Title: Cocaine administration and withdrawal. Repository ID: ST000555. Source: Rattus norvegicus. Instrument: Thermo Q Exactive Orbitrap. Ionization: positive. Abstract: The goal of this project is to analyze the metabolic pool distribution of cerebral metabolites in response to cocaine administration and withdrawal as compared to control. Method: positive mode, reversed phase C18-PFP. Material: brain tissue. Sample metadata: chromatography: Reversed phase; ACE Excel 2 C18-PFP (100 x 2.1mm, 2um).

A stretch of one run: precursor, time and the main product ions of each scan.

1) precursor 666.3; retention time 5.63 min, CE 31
216.8 / 14; 288.9 / 88; 359.8 / 4; 360.9 / 28; 431.2 / 15; 432.8 / 39; 503.6 / 3; 504.8 / 25; 576.6 / 10; 577.2 / 7; 648.4 / 10; 649.0 / 100

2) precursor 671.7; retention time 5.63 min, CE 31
251.4 / 30; 309.2 / 32; 367.2 / 41; 416.4 / 24; 432.1 / 32; 436.3 / 27; 579.6 / 31; 586.2 / 24; 599.4 / 86; 600.5 / 38; 621.1 / 31; 639.1 / 48; 652.7 / 100; 653.6 / 46

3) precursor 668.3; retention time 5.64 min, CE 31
216.9 / 7; 288.9 / 44; 290.0 / 31; 360.2 / 5; 361.1 / 16; 362.0 / 12; 431.2 / 6; 433.0 / 18; 434.1 / 19; 505.0 / 11; 506.0 / 17; 578.1 / 12; 649.4 / 18; 650.1 / 100

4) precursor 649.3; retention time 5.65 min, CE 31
321.2 / 28; 367.3 / 17; 395.2 / 39; 515.3 / 16; 602.1 / 18; 604.5 / 19; 605.5 / 15; 617.1 / 25; 617.8 / 16; 630.2 / 24; 631.0 / 46; 632.1 / 17; 647.6 / 100; 649.4 / 17

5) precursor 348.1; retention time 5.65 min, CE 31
223.1 / 5; 263.1 / 4; 277.3 / 4; 291.3 / 6; 297.4 / 5; 317.1 / 3; 319.3 / 3; 329.2 / 8; 331.1 / 100; 343.4 / 6

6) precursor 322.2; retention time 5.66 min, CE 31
135.2 / 3; 149.1 / 3; 161.2 / 4; 167.0 / 3; 177.2 / 4; 203.2 / 3; 207.2 / 6; 221.3 / 9; 235.3 / 4; 269.2 / 11; 287.2 / 16; 305.3 / 100

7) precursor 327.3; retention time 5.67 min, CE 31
157.2 / 30; 199.2 / 19; 201.2 / 37; 211.1 / 21; 251.2 / 23; 253.2 / 29; 271.3 / 30; 281.3 / 28; 294.7 / 43; 295.3 / 61; 308.6 / 60; 309.2 / 100; 310.2 / 73; 327.2 / 22

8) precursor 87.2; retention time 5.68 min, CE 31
55.1 / 100; 57.2 / 9; 69.1 / 77; 87.1 / 3

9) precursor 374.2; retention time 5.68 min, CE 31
339.3 / 28; 357.1 / 100

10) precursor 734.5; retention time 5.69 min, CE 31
342.4 / 30; 343.2 / 79; 345.2 / 63; 471.2 / 70; 645.7 / 29; 659.2 / 38; 661.5 / 34; 673.6 / 31; 677.6 / 28; 689.8 / 67; 701.4 / 96; 702.5 / 45; 715.6 / 100; 716.5 / 76

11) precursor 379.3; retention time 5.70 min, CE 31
133.3 / 11; 144.1 / 7; 145.0 / 18; 249.0 / 6; 289.0 / 32; 289.9 / 10; 335.2 / 6; 343.3 / 23; 345.5 / 12; 346.2 / 12; 347.2 / 7; 348.2 / 11; 360.9 / 100; 361.9 / 12

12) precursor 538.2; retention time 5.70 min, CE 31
281.2 / 55; 282.3 / 37; 299.3 / 14; 393.3 / 16; 503.5 / 17; 504.2 / 34; 505.3 / 100; 506.4 / 18; 508.6 / 13; 517.2 / 17; 519.2 / 83; 519.9 / 86; 520.6 / 17; 526.3 / 18
